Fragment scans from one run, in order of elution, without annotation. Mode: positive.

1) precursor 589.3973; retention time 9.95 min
> 30 %: 421.2091 / 477.2716 / 533.3344 / 589.3968 | 5–30 %: 231.0983 / 233.0741 / 250.1009 / 289.1368 / 306.1634 / 309.0837 / 365.1462 / 422.2117 / 478.2747 / 534.3369

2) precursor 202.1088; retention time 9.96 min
> 30 %: 161.0822 | 5–30 %: 79.0296 / 93.0452 / 120.0558 / 134.0714 / 162.0883 / 179.0929 / 202.1087 | ≤ 5 %: 68.0501 / 95.0608 / 114.9564 / 119.0606 / 121.0640 / 175.0981

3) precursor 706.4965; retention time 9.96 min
> 30 %: 439.2030 / 495.2657 | 5–30 %: 57.0706 / 383.1402 / 440.2063 / 496.2690 / 551.3271 | ≤ 5 %: 327.0786 / 384.1451 / 552.3323

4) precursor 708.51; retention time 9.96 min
> 30 %: 439.2032 / 495.2657 / 496.2689 | 5–30 %: 57.0706 / 383.1400 / 384.1446 / 440.2064 / 497.2720 / 551.3282 / 552.3310 | ≤ 5 %: 327.0787 / 441.2092 / 553.3324

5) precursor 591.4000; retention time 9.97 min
> 30 %: 422.2118 / 478.2745 / 479.2701 / 534.3376 / 591.3968 | 5–30 %: 250.1012 / 289.1367 / 290.1399 / 306.1633 / 307.1665 / 421.2092 / 423.2061 / 477.2698 / 535.3339

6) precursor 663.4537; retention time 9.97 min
> 30 %: 383.1405 / 439.2032 / 495.2658 | 5–30 %: 57.0706 / 327.0773 / 440.2067 / 496.2691 | ≤ 5 %: 307.1091 / 384.1422 / 551.3300

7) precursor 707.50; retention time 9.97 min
> 30 %: 439.2032 / 495.2657 / 496.2690 | 5–30 %: 57.0706 / 383.1407 / 440.2068 / 551.3288 / 552.3304 / 707.4995 | ≤ 5 %: 327.0775 / 384.1429 / 441.2087 / 497.2728

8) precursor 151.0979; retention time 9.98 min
> 30 %: 110.0716 / 111.0794 / 151.0977 | 5–30 %: 67.0298 / 68.0331 / 68.0501 / 69.0453 / 82.0656 / 83.0609 / 84.0561 / 109.0765 / 110.0832 / 124.0870 / 134.0714

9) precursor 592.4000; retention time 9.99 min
> 30 %: 423.2074 / 479.2704 / 480.2722 / 535.3339 / 536.3347 / 592.3974 | 5–30 %: 63.9726 / 289.1372 / 290.1397 / 306.1631 / 307.1671 / 308.1599 / 424.2079 / 478.2737

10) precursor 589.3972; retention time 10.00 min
> 30 %: 421.2085 / 477.2713 / 533.3340 / 589.3961 | 5–30 %: 63.9741 / 231.0979 / 233.0744 / 250.1009 / 289.1366 / 306.1630 / 365.1469 / 478.2730 / 534.3366 | ≤ 5 %: 309.0832

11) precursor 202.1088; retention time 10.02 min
> 30 %: 161.0821 | 5–30 %: 93.0451 / 120.0558 / 121.0641 / 134.0713 / 162.0887 / 202.1086 | ≤ 5 %: 79.0295 / 95.0608 / 102.0916 / 114.9564 / 119.0607 / 175.0978 / 179.0926

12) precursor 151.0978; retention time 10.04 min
> 30 %: 110.0715 / 111.0793 / 151.0976 | 5–30 %: 67.0296 / 68.0500 / 69.0453 / 82.0656 / 83.0608 / 84.0561 / 109.0764 / 124.0870 / 134.0712 | ≤ 5 %: 68.0330 / 135.0917

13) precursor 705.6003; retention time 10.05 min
> 30 %: 495.2653 / 705.6002 | 5–30 %: 439.2021 | ≤ 5 %: 57.0705 / 60.0257 / 65.8830 / 65.8861 / 93.0698 / 263.9368 / 267.9542 / 383.1360 / 515.4822 / 551.3273 / 684.8949

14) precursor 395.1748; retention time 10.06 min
> 30 %: 98.0968 / 311.1170 | 5–30 %: 63.9948 / 182.1539 / 312.1208 | ≤ 5 %: 57.0704 / 63.9910 / 69.0703 / 81.0704 / 95.0859 / 96.0812 / 99.0999 / 109.1015 / 395.1762

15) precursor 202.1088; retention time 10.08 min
> 30 %: 161.0821 | 5–30 %: 79.0296 / 93.0451 / 120.0558 / 134.0712 / 162.0892 / 179.0925 / 202.1086 | ≤ 5 %: 95.0607 / 102.0916 / 114.9563 / 119.0605 / 121.0641 / 175.0977

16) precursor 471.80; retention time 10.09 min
> 30 %: 63.9067 | 5–30 %: 119.0414 / 121.1027 / 144.8308 / 186.9920 / 190.8253 / 366.9709 / 408.2103 / 448.2071

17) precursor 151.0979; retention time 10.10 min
> 30 %: 110.0716 / 111.0794 / 151.0976 | 5–30 %: 67.0297 / 68.0501 / 69.0453 / 83.0609 / 84.0561 / 109.0765 / 124.0870 / 134.0712 | ≤ 5 %: 82.0656 / 95.0608 / 97.0763

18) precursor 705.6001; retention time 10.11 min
> 30 %: 705.5994 | 5–30 %: 495.2653 | ≤ 5 %: 58.0659 / 66.0636 / 109.1011 / 366.7041 / 383.1401 / 395.3049 / 438.8582 / 439.2010 / 479.9481 / 645.6685

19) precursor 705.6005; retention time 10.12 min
> 30 %: 705.6033 | 5–30 %: 439.2028 / 495.2656 | ≤ 5 %: 58.0659 / 74.0974 / 95.0860 / 130.0312 / 165.0911 / 250.2230 / 298.9582 / 496.2692 / 667.2697

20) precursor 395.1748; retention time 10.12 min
> 30 %: 98.0967 / 311.1170 | 5–30 %: 182.1539 / 312.1190 | ≤ 5 %: 57.0706 / 69.0704 / 81.0704 / 96.0812 / 99.1002 / 145.1012 / 183.1575 / 294.0907 / 329.1990 / 395.1743

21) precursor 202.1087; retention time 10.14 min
> 30 %: 161.0821 | 5–30 %: 93.0451 / 120.0558 / 134.0714 / 162.0886 / 202.1086 | ≤ 5 %: 79.0295 / 95.0609 / 102.0914 / 114.9564 / 119.0606 / 121.0638 / 175.0975 / 179.0924

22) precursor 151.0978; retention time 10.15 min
> 30 %: 110.0716 / 111.0794 / 151.0976 | 5–30 %: 67.0297 / 68.0501 / 69.0453 / 82.0656 / 83.0609 / 84.0561 / 109.0765 / 124.0871 / 134.0712 / 135.0916 | ≤ 5 %: 97.0764

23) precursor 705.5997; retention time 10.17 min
> 30 %: 705.5991 | ≤ 5 %: 66.0641 / 81.0701 / 138.1696 / 383.1434 / 439.2009 / 495.2649 / 522.9665

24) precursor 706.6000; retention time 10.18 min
> 30 %: 706.6083 | 5–30 %: 439.2058 / 495.2679 | ≤ 5 %: 65.8830 / 65.8860 / 82.0060 / 93.1052 / 169.0918 / 254.0446 / 514.8826

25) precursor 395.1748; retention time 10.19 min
> 30 %: 98.0968 / 311.1169 | 5–30 %: 182.1538 | ≤ 5 %: 57.0704 / 69.0704 / 81.0702 / 85.0651 / 96.0810 / 99.0999 / 109.1011 / 159.1164 / 183.1575 / 312.1196 / 395.1732

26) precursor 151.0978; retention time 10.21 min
> 30 %: 110.0715 / 111.0793 / 151.0976 | 5–30 %: 67.0297 / 68.0501 / 69.0453 / 82.0656 / 83.0608 / 84.0560 / 97.0763 / 109.0764 / 124.0869 / 134.0711 | ≤ 5 %: 68.0330

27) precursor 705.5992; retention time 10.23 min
> 30 %: 705.6021 | 5–30 %: 63.9214 / 495.2652 | ≤ 5 %: 50.9591 / 53.8991 / 61.0864 / 85.1015 / 141.8881 / 245.1257 / 300.3559 / 310.7193 / 324.8440 / 439.2041 / 688.3193

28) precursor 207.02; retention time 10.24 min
> 30 %: 115.9643 | 5–30 %: 133.9746 / 137.0822 | ≤ 5 %: 95.0608 / 97.0763 / 110.0716 / 112.0874 / 116.9720 / 148.0870 / 161.0819 / 165.1134 / 179.0930 / 184.0012 / 189.1138

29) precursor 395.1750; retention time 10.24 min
> 30 %: 98.0968 / 311.1170 | 5–30 %: 182.1539 | ≤ 5 %: 57.0704 / 69.0706 / 81.0705 / 96.0813 / 99.1001 / 197.2022 / 312.1206 / 395.1742

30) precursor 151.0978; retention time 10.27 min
> 30 %: 110.0715 / 111.0794 / 151.0976 | 5–30 %: 67.0296 / 68.0501 / 69.0453 / 83.0608 / 84.0561 / 109.0764 / 124.0869 / 134.0712 | ≤ 5 %: 68.0329 / 82.0655 / 135.0917

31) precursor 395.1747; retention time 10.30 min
> 30 %: 98.0967 / 311.1168 | 5–30 %: 182.1540 | ≤ 5 %: 57.0706 / 81.0703 / 96.0809 / 99.0998 / 109.1017 / 159.1167 / 197.2010 / 293.1066 / 294.0905 / 312.1194 / 395.1758

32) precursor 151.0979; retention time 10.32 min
> 30 %: 110.0716 / 111.0794 / 151.0976 | 5–30 %: 67.0297 / 68.0500 / 69.0453 / 83.0608 / 84.0561 / 109.0764 / 124.0870 / 134.0712 / 135.0916 | ≤ 5 %: 82.0656 / 97.0764

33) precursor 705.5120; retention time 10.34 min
> 30 %: 705.5066 | ≤ 5 %: 63.0500 / 68.9410 / 69.0706 / 81.0703 / 225.8403 / 255.9026 / 282.7385 / 495.2641

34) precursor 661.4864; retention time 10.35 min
> 30 %: 661.4848 | ≤ 5 %: 65.8840 / 65.8870 / 74.0919 / 88.0768 / 435.3560 / 484.0242 / 561.7639 / 616.6609 / 633.3774

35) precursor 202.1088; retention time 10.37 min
> 30 %: 161.0821 | 5–30 %: 93.0451 / 120.0558 / 162.0883 / 179.0928 / 202.1087 | ≤ 5 %: 79.0295 / 95.0607 / 102.0917 / 114.9565 / 119.0607 / 121.0641 / 134.0711 / 175.0979

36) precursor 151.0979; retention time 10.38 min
> 30 %: 110.0716 / 111.0794 / 151.0977 | 5–30 %: 67.0297 / 68.0331 / 68.0501 / 69.0453 / 83.0608 / 84.0561 / 109.0764 / 124.0870 / 134.0712 / 135.0917 | ≤ 5 %: 82.0656

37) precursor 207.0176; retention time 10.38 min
> 30 %: 115.9643 | 5–30 %: 133.9747 / 137.0822 | ≤ 5 %: 95.0606 / 97.0762 / 112.0875 / 116.9732 / 124.0870 / 148.0869 / 161.0821 / 165.1133 / 179.0934 / 184.0015 / 189.1134

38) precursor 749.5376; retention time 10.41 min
> 30 %: 749.5311 | ≤ 5 %: 65.8818 / 65.8859 / 81.0701 / 85.0769 / 87.0920 / 327.0972 / 535.5055 / 629.7350

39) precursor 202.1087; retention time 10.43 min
> 30 %: 161.0821 | 5–30 %: 79.0296 / 93.0451 / 120.0558 / 134.0714 / 162.0892 / 175.0975 / 179.0927 / 202.1086 | ≤ 5 %: 95.0608 / 102.0917 / 114.9561 / 119.0605 / 121.0639

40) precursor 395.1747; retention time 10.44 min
> 30 %: 98.0968 / 311.1170 | 5–30 %: 182.1537 | ≤ 5 %: 57.0705 / 85.0652 / 96.0813 / 99.1000 / 294.0903 / 312.1195 / 395.1733

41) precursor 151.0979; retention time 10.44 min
> 30 %: 110.0716 / 111.0794 / 151.0977 | 5–30 %: 67.0297 / 68.0331 / 68.0501 / 69.0453 / 82.0656 / 83.0609 / 84.0561 / 95.0607 / 109.0765 / 124.0870 / 134.0712

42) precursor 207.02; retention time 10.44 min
> 30 %: 115.9643 | 5–30 %: 133.9747 / 137.0822 | ≤ 5 %: 95.0607 / 112.0872 / 116.9719 / 124.0871 / 148.0868 / 161.0824 / 165.0768 / 165.1136 / 179.0926 / 184.0007 / 189.1132

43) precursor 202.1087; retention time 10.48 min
> 30 %: 161.0821 | 5–30 %: 93.0451 / 120.0558 / 134.0713 / 162.0890 / 179.0924 / 202.1086 | ≤ 5 %: 79.0295 / 95.0608 / 102.0916 / 114.9564 / 119.0607 / 121.0644 / 175.0978

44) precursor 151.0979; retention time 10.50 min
> 30 %: 110.0716 / 111.0794 / 151.0977 | 5–30 %: 67.0297 / 68.0501 / 69.0453 / 82.0656 / 83.0609 / 84.0561 / 109.0765 / 124.0871 / 134.0713 | ≤ 5 %: 68.0331 / 97.0765

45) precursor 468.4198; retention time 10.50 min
> 30 %: 69.0705 / 81.0704 / 84.0813 / 95.0860 / 107.0857 | 5–30 %: 60.0452 / 67.0549 / 93.0703 / 96.0807 / 109.1016 / 119.0856 / 121.1013 / 152.1433 / 468.4200

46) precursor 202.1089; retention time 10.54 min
> 30 %: 161.0822 | 5–30 %: 93.0452 / 120.0559 / 121.0640 / 134.0712 / 162.0885 / 179.0927 / 202.1087 | ≤ 5 %: 79.0296 / 95.0609 / 102.0919 / 114.9564 / 119.0608 / 175.0980

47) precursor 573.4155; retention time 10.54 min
> 30 %: 65.0640 / 65.8857 / 65.8889 / 95.0855 / 112.8896 / 206.7630 / 232.8818 / 276.0540 / 547.9908

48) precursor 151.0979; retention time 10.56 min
> 30 %: 110.0716 / 111.0794 / 151.0977 | 5–30 %: 67.0297 / 68.0331 / 68.0501 / 69.0453 / 83.0609 / 84.0561 / 109.0765 / 124.0871 / 134.0713 | ≤ 5 %: 95.0607 / 97.0763

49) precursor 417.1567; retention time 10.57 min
> 30 %: 417.1564 | 5–30 %: 98.0968 / 151.0751 / 182.1542 | ≤ 5 %: 93.0691 / 150.0674 / 236.0092

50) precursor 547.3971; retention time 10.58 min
> 30 %: 547.3998 | 5–30 %: 66.0706 / 81.0702 / 95.0863 / 96.0952 / 235.1309 / 245.0861 / 276.3116 / 291.1572 / 311.2925 / 402.2207

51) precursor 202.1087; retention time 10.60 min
> 30 %: 161.0821 | 5–30 %: 79.0296 / 93.0451 / 120.0558 / 162.0882 / 202.1085 | ≤ 5 %: 63.9834 / 102.0917 / 114.9565 / 119.0605 / 121.0638 / 134.0712 / 175.0980 / 179.0927

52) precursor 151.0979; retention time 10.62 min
> 30 %: 110.0716 / 111.0794 / 151.0978 | 5–30 %: 67.0297 / 68.0501 / 69.0453 / 83.0609 / 84.0562 / 109.0765 / 124.0871 / 134.0713 | ≤ 5 %: 68.0331 / 82.0656 / 122.0713

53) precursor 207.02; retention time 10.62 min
> 30 %: 115.9643 | 5–30 %: 133.9747 / 137.0821 | ≤ 5 %: 95.0607 / 110.0715 / 112.0873 / 124.0870 / 142.9751 / 148.0868 / 161.0823 / 165.0771 / 165.1135 / 179.0932 / 184.0012

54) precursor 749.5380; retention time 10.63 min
> 30 %: 749.5320 | ≤ 5 %: 56.0455 / 65.8856 / 65.8887 / 85.0764 / 87.0923 / 257.3226 / 419.2686 / 449.7946

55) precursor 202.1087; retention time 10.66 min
> 30 %: 161.0821 | 5–30 %: 79.0296 / 93.0451 / 120.0558 / 134.0714 / 162.0891 / 179.0925 / 202.1085 | ≤ 5 %: 95.0608 / 102.0916 / 114.9567 / 119.0605 / 121.0641 / 175.0975

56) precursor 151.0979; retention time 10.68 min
> 30 %: 110.0716 / 111.0794 / 151.0977 | 5–30 %: 67.0297 / 68.0501 / 69.0453 / 83.0609 / 84.0561 / 109.0765 / 122.0715 / 124.0870 / 134.0712 / 135.0918 | ≤ 5 %: 97.0764

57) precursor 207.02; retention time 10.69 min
> 30 %: 115.9643 | 5–30 %: 133.9747 / 137.0823 | ≤ 5 %: 56.0501 / 95.0606 / 112.0871 / 124.0874 / 142.9751 / 161.0823 / 164.0934 / 165.0773 / 165.1133 / 179.0927 / 184.0012

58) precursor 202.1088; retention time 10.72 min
> 30 %: 161.0821 | 5–30 %: 79.0296 / 93.0452 / 120.0558 / 121.0642 / 134.0713 / 162.0882 / 202.1086 | ≤ 5 %: 95.0607 / 102.0918 / 114.9563 / 119.0607 / 175.0979 / 179.0927

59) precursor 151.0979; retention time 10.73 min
> 30 %: 110.0717 / 111.0795 / 151.0978 | 5–30 %: 67.0298 / 68.0502 / 69.0454 / 83.0609 / 84.0562 / 109.0765 / 124.0872 / 134.0714 | ≤ 5 %: 82.0657 / 122.0714 / 135.0919

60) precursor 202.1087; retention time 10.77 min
> 30 %: 161.0821 | 5–30 %: 79.0295 / 93.0452 / 120.0558 / 134.0715 / 162.0889 / 179.0928 / 202.1087 | ≤ 5 %: 95.0608 / 102.0918 / 114.9565 / 119.0604 / 121.0639 / 175.0979

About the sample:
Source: Euphorbiaceae
Acquired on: Q-Exactive Plus
Preparation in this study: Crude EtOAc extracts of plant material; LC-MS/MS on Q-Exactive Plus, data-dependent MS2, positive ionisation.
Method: Q-Exactive Plus, ddMS2, positive mode
Setting: New Caledonia
Material: plant crude extract
Extract: ethyl acetate
Data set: New Caledonian Euphorbiaceae part2
